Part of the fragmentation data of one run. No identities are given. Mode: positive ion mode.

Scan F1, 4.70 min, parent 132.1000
# > 50 %
132.0977,86.0931
# 15–50 %
87.0932
# ≤ 15 %
97.0139,103.0104,86.0619

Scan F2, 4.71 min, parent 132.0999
# > 50 %
86.0937,132.0995
# ≤ 15 %
87.0988,114.0912,112.0274,87.0874,113.9537

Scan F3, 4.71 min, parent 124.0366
# > 50 %
124.0371
# ≤ 15 %
84.9556

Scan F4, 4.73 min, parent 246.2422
# > 50 %
246.2447
# ≤ 15 %
242.1380,182.0728,147.1159,88.0706,119.0870,166.0892,226.9836,85.0601

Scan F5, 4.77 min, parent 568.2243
# > 50 %
545.2073,411.2194,527.1979
# 15–50 %
546.2099,429.2299,447.2412,393.2091,528.1997
# ≤ 15 %
412.2242,430.2354

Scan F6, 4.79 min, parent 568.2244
# > 50 %
545.2086,527.1982
# 15–50 %
411.2205,429.2308,546.2106,447.2423,393.2107
# ≤ 15 %
528.2026,547.2087,412.2263

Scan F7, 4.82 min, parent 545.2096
# > 50 %
545.2058,355.2620,527.1966
# 15–50 %
411.2198,447.2393,393.2070,429.2256,373.2692,465.2519
# ≤ 15 %
527.6951

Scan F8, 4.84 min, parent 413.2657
# > 50 %
413.2692
# ≤ 15 %
161.1300,105.0626,291.1418,235.1510,397.3206,226.1755,185.1295,395.2979,395.3719

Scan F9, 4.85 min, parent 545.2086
# > 50 %
355.2614,545.2104,429.2980,429.2307,393.2101,527.1954,411.2229
# 15–50 %
373.2730,507.5065,411.2917

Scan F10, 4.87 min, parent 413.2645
# > 50 %
413.2623
# ≤ 15 %
411.2164,183.0944,397.3150,188.1442,351.2417,251.1853,141.0869,394.1794,389.1321

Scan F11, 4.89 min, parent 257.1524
# > 50 %
85.0248,88.0358,162.1105,81.0698,257.1498
# 15–50 %
144.0842,105.0667,97.0968,83.0806,146.0747

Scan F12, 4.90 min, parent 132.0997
# > 50 %
132.1000,86.0925
# ≤ 15 %
113.9609,87.0975

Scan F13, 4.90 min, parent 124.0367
# > 50 %
124.0358
# ≤ 15 %
78.0267

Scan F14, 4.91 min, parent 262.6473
# > 50 %
233.1282,224.1239,215.1171
# 15–50 %
242.1341,206.1093,261.1324,251.1426,143.0522,194.0955
# ≤ 15 %
233.0912

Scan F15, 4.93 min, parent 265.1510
# > 50 %
233.1311,263.1495,254.1460,224.1233
# 15–50 %
170.0771,215.1193,251.1436,206.1124,242.1301,203.0587

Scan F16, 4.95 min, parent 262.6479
# > 50 %
233.1310,224.1209,223.1128,261.1055,97.9652,261.1306
# 15–50 %
254.1449,245.1508,95.0801,109.0968

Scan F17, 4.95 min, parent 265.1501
# > 50 %
263.1500,254.1441,206.1146,224.1227,233.1308,242.1360
# 15–50 %
175.0304,215.1158,147.1154,239.1834

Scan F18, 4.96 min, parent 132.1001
# > 50 %
86.0941,132.1001
# 15–50 %
113.9619

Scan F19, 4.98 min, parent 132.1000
# > 50 %
132.0995,86.0936
# ≤ 15 %
87.0978,113.9605

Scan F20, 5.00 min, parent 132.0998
# > 50 %
132.1006,86.0944
# ≤ 15 %
101.9879,99.0005,113.9705,87.0977,100.9850

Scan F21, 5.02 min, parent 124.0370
# > 50 %
124.0387
# ≤ 15 %
99.9444

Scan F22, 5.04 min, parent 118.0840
# > 50 %
118.0842
# ≤ 15 %
116.0593,100.0692,100.9899

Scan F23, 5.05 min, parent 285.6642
# > 50 %
224.1244,272.1559,233.1268,260.1453,251.1398,215.1191
# 15–50 %
242.1342,254.1465,263.1484
# ≤ 15 %
192.1092

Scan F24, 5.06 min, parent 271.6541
# > 50 %
251.1391,260.1510,224.1284
# 15–50 %
241.1303,242.1315,233.1333,257.1540,81.0637,232.1103,160.1285

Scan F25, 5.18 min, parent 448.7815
# > 50 %
373.2722,355.2601,437.2678,447.2441,429.2291,447.2701,119.0836,410.2645
# 15–50 %
419.2614,356.2635

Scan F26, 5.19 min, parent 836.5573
# > 50 %
431.2752
# 15–50 %
429.2589,373.2722,355.2632,432.2823,836.5530
# ≤ 15 %
353.2442,632.4161,465.2561,447.2684

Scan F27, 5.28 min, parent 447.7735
# > 50 %
437.2737,436.2649
# 15–50 %
427.2636,437.7764,429.2331,355.2659,410.2560,353.2522,157.1029,430.2390

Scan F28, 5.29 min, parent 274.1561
# > 50 %
224.1226,215.1154,263.1508
# 15–50 %
272.1547,250.1284,171.1209,245.1374,206.1155,269.1002,254.1421

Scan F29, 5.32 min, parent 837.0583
# > 50 %
431.2763,632.4130
# 15–50 %
632.9144,432.2801,633.4153
# ≤ 15 %
447.2430,355.2636,837.0585,633.9196,426.3208

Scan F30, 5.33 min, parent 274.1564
# > 50 %
224.1219,272.1604,263.1485
# 15–50 %
215.1189,233.1260,242.1441,159.1170,234.1453,256.1655,262.0511

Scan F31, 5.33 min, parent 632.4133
# > 50 %
632.4131
# 15–50 %
447.2441,429.2313
# ≤ 15 %
355.2598,448.2457,465.2551,411.2193,373.2711,449.2450,605.9022

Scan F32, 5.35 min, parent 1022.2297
# > 50 %
355.2626,373.2724,817.5848,391.2871
# 15–50 %
818.5869,374.2762,356.2681
# ≤ 15 %
392.2818,337.2556,819.6058

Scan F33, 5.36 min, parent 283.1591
# > 50 %
224.1234,233.1290
# 15–50 %
215.1183,274.1556,263.1487
# ≤ 15 %
197.1077,272.1553,196.0925,242.1306,251.1408

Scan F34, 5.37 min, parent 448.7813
# > 50 %
447.2434,437.2733,446.2801,428.2675,419.2579,410.2582
# 15–50 %
437.7779,428.7732,355.2618,429.2351

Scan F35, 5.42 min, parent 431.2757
# > 50 %
431.2728,429.2603
# ≤ 15 %
392.2820,429.2127,355.2588,420.2462,171.1211,313.2186,410.7728,411.2849

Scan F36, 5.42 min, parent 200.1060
# > 50 %
200.1053
# ≤ 15 %
176.0102,134.9898,169.1072,108.0401,177.9535,154.0591,106.0625,109.0509,174.8971

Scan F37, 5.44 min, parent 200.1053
# > 50 %
200.1048
# 15–50 %
195.9627
# ≤ 15 %
175.9792,181.9869,141.0728,137.1282,165.0550,162.9662,114.9431,158.0023

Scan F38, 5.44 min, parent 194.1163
# > 50 %
194.1190
# 15–50 %
135.0423
# ≤ 15 %
170.9435,155.0712,138.0657,120.0173,133.0867,164.9814,115.0287,169.9487

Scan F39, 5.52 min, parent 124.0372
# > 50 %
124.0364
# ≤ 15 %
106.0083,113.9638,112.0302

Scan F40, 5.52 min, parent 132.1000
# > 50 %
132.1006,86.0932
# ≤ 15 %
87.0955,112.0267,98.9755,122.0151

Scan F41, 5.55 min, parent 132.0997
# > 50 %
132.0999,86.0931
# 15–50 %
87.0966
# ≤ 15 %
120.0291,99.0668,113.9561,108.9128

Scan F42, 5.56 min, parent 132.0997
# > 50 %
132.0996,86.0928
# 15–50 %
113.9603
# ≤ 15 %
118.0517,112.0262,122.0198,120.0206,76.9217,100.9394

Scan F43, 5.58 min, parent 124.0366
# > 50 %
124.0364
# ≤ 15 %
84.9572,113.9615

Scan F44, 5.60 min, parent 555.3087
# > 50 %
555.3089
# ≤ 15 %
333.2029,130.0479,529.2145,511.1983,85.0261,530.2173,413.2356,203.1782,166.0819

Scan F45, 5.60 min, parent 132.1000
# > 50 %
132.0983,86.0933
# ≤ 15 %
87.0977,92.9411,90.8992

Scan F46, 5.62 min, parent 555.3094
# > 50 %
555.3096
# ≤ 15 %
333.2057,85.0248,130.0464,511.2031,413.2332,119.0831,183.0664,493.1992,203.1789

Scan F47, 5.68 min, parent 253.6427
# > 50 %
224.1271,242.1355,215.1164
# 15–50 %
159.1141,214.0966,233.1239,207.0700,137.1377,244.1311,202.0249

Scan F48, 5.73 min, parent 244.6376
# > 50 %
233.1292,242.1340
# 15–50 %
224.1241,215.1185
# ≤ 15 %
107.0820,199.1022,173.1299,197.1077,191.0988,206.1106

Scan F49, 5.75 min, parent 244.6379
# > 50 %
233.1303,242.1343,224.1222
# 15–50 %
215.1205,206.1103
# ≤ 15 %
159.0183,161.0696,149.0739,150.0597,168.0784

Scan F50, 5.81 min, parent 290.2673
# > 50 %
290.2653
# 15–50 %
243.2545
# ≤ 15 %
242.2402,243.8095,189.0943,123.0739,277.1467,280.1466,132.0414,161.1320

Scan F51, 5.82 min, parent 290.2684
# > 50 %
290.2661
# 15–50 %
261.1548
# ≤ 15 %
90.9735,271.1112,242.1387,204.0762,259.1340,270.1511,190.9817,171.0244

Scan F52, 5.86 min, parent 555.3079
# > 50 %
555.3092,455.3133
# ≤ 15 %
456.3165,85.0257,274.1112,333.2072,443.2073,457.3191,334.2057,355.2660

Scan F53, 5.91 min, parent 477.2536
# > 50 %
449.2570
# 15–50 %
431.2448,450.2607,477.2478
# ≤ 15 %
413.2343,395.2233,432.2573,467.2602,475.2998,475.2413

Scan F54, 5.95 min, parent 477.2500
# > 50 %
449.2563
# 15–50 %
431.2484,477.2470,450.2634
# ≤ 15 %
413.2379,395.2311,428.2993,474.3847,432.2514,467.2618

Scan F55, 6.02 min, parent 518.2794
# > 50 %
495.2635,449.2580,413.2402,467.2663,431.2465
# 15–50 %
395.2250,468.2746,432.2463,429.2260,414.2389

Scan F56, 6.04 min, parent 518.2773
# > 50 %
495.2619,431.2464
# 15–50 %
413.2385,467.2709,449.2542
# ≤ 15 %
496.2678,414.2382,465.2500,468.2714,477.2546

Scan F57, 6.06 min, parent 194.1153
# > 50 %
194.1163
# 15–50 %
135.0388
# ≤ 15 %
183.0960,157.0740,174.9959,85.1001,192.1302,163.1124,168.9773,133.9658

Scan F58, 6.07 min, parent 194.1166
# > 50 %
194.1153
# 15–50 %
135.0432
# ≤ 15 %
136.0419,156.0571,86.9717,172.9762,192.1275,177.0140,153.0501,164.9825

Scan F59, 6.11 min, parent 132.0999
# > 50 %
132.0999,86.0922
# ≤ 15 %
87.1006,113.9595,112.0329

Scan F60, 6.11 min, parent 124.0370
# > 50 %
124.0371
# ≤ 15 %
113.9606,107.0592

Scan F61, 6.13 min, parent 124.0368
# > 50 %
124.0366
# ≤ 15 %
97.0265

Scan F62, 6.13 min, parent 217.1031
# > 50 %
217.1032
# ≤ 15 %
205.1121,160.9925,126.0252,212.9914,130.9968,198.1139,98.9715,121.0177,135.1184

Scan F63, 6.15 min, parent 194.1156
# > 50 %
194.1193
# 15–50 %
135.0403,185.0288,171.9553
# ≤ 15 %
164.9777,149.9409,180.1459,153.1362,97.9860

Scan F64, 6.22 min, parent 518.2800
# > 50 %
495.2583,449.2566
# 15–50 %
413.2327,431.2469,467.2629,496.2677,414.2371,395.2246
# ≤ 15 %
432.2519,450.2585

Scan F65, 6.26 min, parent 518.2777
# > 50 %
431.2491,413.2370,495.2632,467.2654,449.2528
# 15–50 %
496.2655,395.2275,450.2570,432.2491
# ≤ 15 %
468.2728

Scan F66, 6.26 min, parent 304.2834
# > 50 %
304.2812
# 15–50 %
286.2740,269.2870
# ≤ 15 %
259.0908,149.0979,240.2352,81.0657,251.2630,293.1747,161.1293

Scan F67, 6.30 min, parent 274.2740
# > 50 %
274.2716
# 15–50 %
233.1286,256.2637,224.1239,257.2625
# ≤ 15 %
149.0095,245.1353,253.1432,254.8424,199.0729

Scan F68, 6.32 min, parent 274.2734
# > 50 %
256.2682,192.2239,233.1292
# 15–50 %
245.1415,215.1154,188.1179,133.0989,123.1129,224.2840,131.0354

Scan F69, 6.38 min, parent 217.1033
# > 50 %
217.1046
# 15–50 %
149.0107,170.0503,202.1447,146.9964,198.0042
# ≤ 15 %
85.1010,167.0226,199.0991,112.0280

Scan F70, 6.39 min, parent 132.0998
# > 50 %
86.0930,132.1005
# 15–50 %
120.0228
# ≤ 15 %
112.0248,121.0310,96.0631

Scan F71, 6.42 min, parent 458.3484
# > 50 %
458.3514
# ≤ 15 %
104.0516,315.2540,332.1424,131.0768,343.3050,369.0116,395.4850,430.7240,227.1390

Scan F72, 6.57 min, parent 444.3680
# > 50 %
444.3650
# ≤ 15 %
85.0262,442.3518,432.7682,85.0972,202.9963,228.0177,149.0965,264.2693,383.3026

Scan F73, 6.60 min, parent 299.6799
# > 50 %
256.1513,265.1566,247.1477
# 15–50 %
257.1557,187.1069,238.1422,224.1235,286.1728,268.1624,229.1384

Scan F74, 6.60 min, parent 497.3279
# > 50 %
474.3093,474.8181
# 15–50 %
465.3154,465.8098,438.2934,406.2720,475.3136,447.2381,438.7900,401.3019

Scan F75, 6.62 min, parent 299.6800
# > 50 %
256.1502,265.1552,220.1293,286.1720,238.1419,247.1455,257.1585
# 15–50 %
206.1158,274.1611,229.1345

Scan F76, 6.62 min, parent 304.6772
# > 50 %
284.1648,302.3020,266.1540,130.9975
# 15–50 %
161.1283,113.9605,244.1360,272.8279,284.8136,214.0865

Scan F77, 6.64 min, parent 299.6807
# > 50 %
256.1501,265.1565
# 15–50 %
257.1476,238.1382,247.1539,268.1641,220.1260,274.1503,282.2766,259.1599

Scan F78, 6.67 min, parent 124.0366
# > 50 %
124.0375
# ≤ 15 %
80.0436,121.0336,114.9587,106.0622

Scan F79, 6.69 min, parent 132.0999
# > 50 %
86.0934,132.0987
# ≤ 15 %
112.0261,97.0119,104.0100,113.9650

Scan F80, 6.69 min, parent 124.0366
# > 50 %
124.0361
# ≤ 15 %
80.0454,114.0216,111.0227,115.9592,99.9433

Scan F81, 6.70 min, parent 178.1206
# > 50 %
178.1223
# 15–50 %
149.0111,119.0465,131.0010
# ≤ 15 %
91.0525,160.9554,131.9990,167.0206,155.0213,163.0271

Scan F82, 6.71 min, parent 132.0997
# > 50 %
132.0992,86.0929
# ≤ 15 %
93.0173,121.0300,84.9740,75.0221,108.9819,98.9974

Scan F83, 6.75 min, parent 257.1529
# > 50 %
225.1310,234.1376,246.1485
# 15–50 %
184.0957,237.1414,216.1221,243.1403,226.1351,255.1519,93.0688

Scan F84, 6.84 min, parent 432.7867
# > 50 %
357.2778,412.2737,421.2773,431.2474,413.2358
# 15–50 %
421.7811,412.7762,403.2691,395.2237,358.2801

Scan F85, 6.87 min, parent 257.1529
# > 50 %
234.1385,246.1477
# 15–50 %
225.1326,233.1293,243.1431,237.1406
# ≤ 15 %
255.1489,216.1257,184.0929,95.0824

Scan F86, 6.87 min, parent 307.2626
# > 50 %
307.2671,271.1565
# 15–50 %
109.0982,173.1354,81.0661,163.1500,253.1484,305.1530,123.1036
# ≤ 15 %
95.0812

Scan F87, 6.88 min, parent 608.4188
# > 50 %
357.2773,608.4172,449.2550,447.2419
# 15–50 %
413.2324,431.2459,358.2844,467.2614,599.4306,599.9200

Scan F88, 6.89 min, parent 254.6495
# > 50 %
234.1340
# 15–50 %
178.0920,233.1264,191.0991,225.1302,188.1037,149.1358,170.0849,121.0111,141.0558

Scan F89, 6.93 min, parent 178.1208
# > 50 %
178.1230
# ≤ 15 %
167.0255,149.0558,74.9235

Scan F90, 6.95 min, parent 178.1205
# > 50 %
178.1228
# 15–50 %
119.0482
# ≤ 15 %
165.0429,141.0909,130.9990,155.9849,103.0351,91.0513,167.0075,136.0938

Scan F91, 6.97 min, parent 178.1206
# > 50 %
178.1234
# ≤ 15 %
82.9797,98.9723,119.0493,131.0000,156.8866,167.0212

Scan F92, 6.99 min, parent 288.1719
# > 50 %
286.2763
# 15–50 %
256.2651,256.2512,250.1745
# ≤ 15 %
272.1555,286.2342,270.2765,242.0226,258.2510,107.0813

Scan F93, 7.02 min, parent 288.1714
# > 50 %
286.2770
# ≤ 15 %
286.3368,240.2654,258.9476,268.1538,270.0963,132.1053,165.1169,208.2029,228.8935

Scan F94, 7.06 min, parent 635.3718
# > 50 %
635.3704
# ≤ 15 %
164.0351,413.2866,130.0818,556.3085,632.5222,287.1937,159.0348,135.1234,575.3150

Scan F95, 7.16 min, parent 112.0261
# > 50 %
112.0263
# 15–50 %
93.0162,109.0174,99.0181
# ≤ 15 %
90.9436,100.0091

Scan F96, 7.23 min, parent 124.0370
# > 50 %
124.0375
# ≤ 15 %
107.1022

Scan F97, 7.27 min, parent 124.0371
# > 50 %
124.0365
# ≤ 15 %
84.9593,95.0432

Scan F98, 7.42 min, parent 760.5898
# > 50 %
184.0714,760.5853
# ≤ 15 %
185.0727,186.0811,758.5659

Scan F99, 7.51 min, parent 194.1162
# > 50 %
194.1155
# 15–50 %
135.0407
# ≤ 15 %
153.9452,134.0987,178.0284,122.0974,166.0668,135.0011,150.9285,140.9881

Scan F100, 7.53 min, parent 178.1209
# > 50 %
178.1241
# 15–50 %
167.0206,119.0479,149.0122,153.9347
# ≤ 15 %
116.0025,114.0479,163.1378,91.0529,135.9290

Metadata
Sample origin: Mus musculus
MS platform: maXis
Preparation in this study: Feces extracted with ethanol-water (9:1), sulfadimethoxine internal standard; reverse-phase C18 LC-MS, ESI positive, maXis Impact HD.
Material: feces
Method: reverse phase C18, ESI positive, maXis Impact HD
Treatment: high-fat diet
Time: 11 months
Health: NASH, HCC, no IgA
Genotype: Iga knockout
Strain: C57Bl/6
Extract: ethanol-water (9:1)
Antibiotics: none
Dataset: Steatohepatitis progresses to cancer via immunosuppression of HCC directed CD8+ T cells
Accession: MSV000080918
